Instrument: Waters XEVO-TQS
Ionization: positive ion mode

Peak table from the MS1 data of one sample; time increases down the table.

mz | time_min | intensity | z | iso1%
300.665 | 4.90 | 1.9e7 | - | -
302.807 | 4.90 | 1.9e7 | - | -
303.059 | 4.90 | 1.8e7 | - | -
302.744 | 4.90 | 1.7e7 | - | -
303.185 | 4.90 | 1.6e7 | - | -
303.248 | 4.90 | 1.6e7 | - | -
302.555 | 4.93 | 2.5e7 | - | -
272.937 | 4.96 | 6.1e7 | - | -
272.622 | 4.96 | 5.1e7 | - | -
272.559 | 4.96 | 5.0e7 | - | -
272.496 | 4.96 | 4.4e7 | - | -
272.433 | 4.96 | 4.0e7 | - | -
302.618 | 4.96 | 1.9e7 | - | -
302.681 | 4.96 | 1.7e7 | - | -
303.122 | 4.96 | 1.6e7 | - | -
272.685 | 5.00 | 5.4e7 | - | -
418.564 | 5.06 | 1.6e7 | - | -
418.753 | 5.06 | 1.4e7 | - | -
280.625 | 5.06 | 1.4e7 | - | -
280.436 | 5.06 | 1.4e7 | - | -
419.131 | 5.06 | 1.4e7 | - | -
418.942 | 5.10 | 1.8e7 | - | -
280.877 | 5.10 | 1.6e7 | - | -
418.690 | 5.10 | 1.5e7 | - | -
418.501 | 5.10 | 1.5e7 | - | -
280.751 | 5.10 | 1.4e7 | - | -
280.688 | 5.10 | 1.4e7 | - | -
290.267 | 5.10 | 1.4e7 | - | -
418.375 | 5.10 | 1.3e7 | - | -
409.301 | 5.13 | 4.4e7 | - | -
290.645 | 5.13 | 2.0e7 | - | -
290.897 | 5.13 | 1.9e7 | - | -
290.393 | 5.13 | 1.9e7 | - | -
290.582 | 5.13 | 1.9e7 | - | -
290.519 | 5.13 | 1.9e7 | - | -
291.023 | 5.13 | 1.8e7 | - | -
290.708 | 5.13 | 1.8e7 | - | -
290.960 | 5.13 | 1.8e7 | - | -
290.834 | 5.13 | 1.7e7 | - | -
290.456 | 5.13 | 1.7e7 | - | -
280.562 | 5.13 | 1.5e7 | - | -
280.940 | 5.13 | 1.4e7 | - | -
281.003 | 5.13 | 1.4e7 | - | -
280.499 | 5.13 | 1.4e7 | - | -
419.005 | 5.16 | 1.8e7 | - | -
418.627 | 5.16 | 1.6e7 | - | -
418.438 | 5.16 | 1.4e7 | - | -
381.135 | 5.20 | 6.0e7 | - | -
400.984 | 5.30 | 1.4e7 | - | -
150.233 | 5.30 | 1.3e7 | - | -
245.524 | 5.33 | 1.3e8 | - | -
283.587 | 5.33 | 1.2e8 | - | -
283.965 | 5.33 | 1.2e8 | 2 | 56
283.902 | 5.33 | 1.2e8 | 2 | 49
284.028 | 5.33 | 1.2e8 | 2 | 57
284.154 | 5.33 | 1.2e8 | 2 | 60
283.839 | 5.33 | 1.2e8 | 2 | 57
284.091 | 5.33 | 1.1e8 | - | -
245.587 | 5.33 | 1.1e8 | - | -
283.650 | 5.33 | 1.1e8 | - | -
284.217 | 5.33 | 1.1e8 | - | -
283.713 | 5.33 | 1.1e8 | - | -
246.217 | 5.33 | 1.0e8 | - | -
246.091 | 5.33 | 1.0e8 | 2 | 16
246.154 | 5.33 | 1.0e8 | - | -
245.965 | 5.33 | 9.9e7 | 2 | 30
246.028 | 5.33 | 9.9e7 | 2 | 23
246.280 | 5.33 | 9.7e7 | - | -
245.839 | 5.33 | 9.3e7 | - | -
245.902 | 5.33 | 9.2e7 | - | -
245.776 | 5.33 | 9.0e7 | - | -
245.650 | 5.33 | 8.8e7 | - | -
245.713 | 5.33 | 8.7e7 | - | -
246.343 | 5.33 | 7.7e7 | - | -
246.406 | 5.33 | 5.4e7 | - | -
267.202 | 5.36 | 1.3e8 | 2 | 20
266.698 | 5.36 | 1.3e8 | - | -
266.824 | 5.36 | 1.3e8 | - | -
266.761 | 5.36 | 1.3e8 | - | -
266.635 | 5.36 | 1.3e8 | - | -
267.328 | 5.36 | 1.2e8 | 2 | 21
282.390 | 5.36 | 1.2e8 | - | -
266.572 | 5.36 | 1.2e8 | - | -
266.509 | 5.36 | 9.9e7 | - | -
267.391 | 5.36 | 9.7e7 | 2 | 27
266.446 | 5.36 | 4.9e7 | - | -
268.148 | 5.36 | 2.8e7 | - | -
268.211 | 5.36 | 2.7e7 | - | -
226.933 | 5.36 | 2.7e7 | - | -
268.085 | 5.36 | 2.6e7 | - | -
268.022 | 5.36 | 2.6e7 | - | -
226.807 | 5.36 | 2.5e7 | - | -
227.059 | 5.36 | 2.4e7 | - | -
282.327 | 5.36 | 2.3e7 | - | -
226.617 | 5.36 | 2.1e7 | - | -
339.672 | 5.36 | 1.7e7 | - | -
226.554 | 5.36 | 1.7e7 | - | -
339.735 | 5.36 | 1.6e7 | - | -
400.794 | 5.36 | 1.5e7 | - | -
283.776 | 5.40 | 1.0e8 | - | -
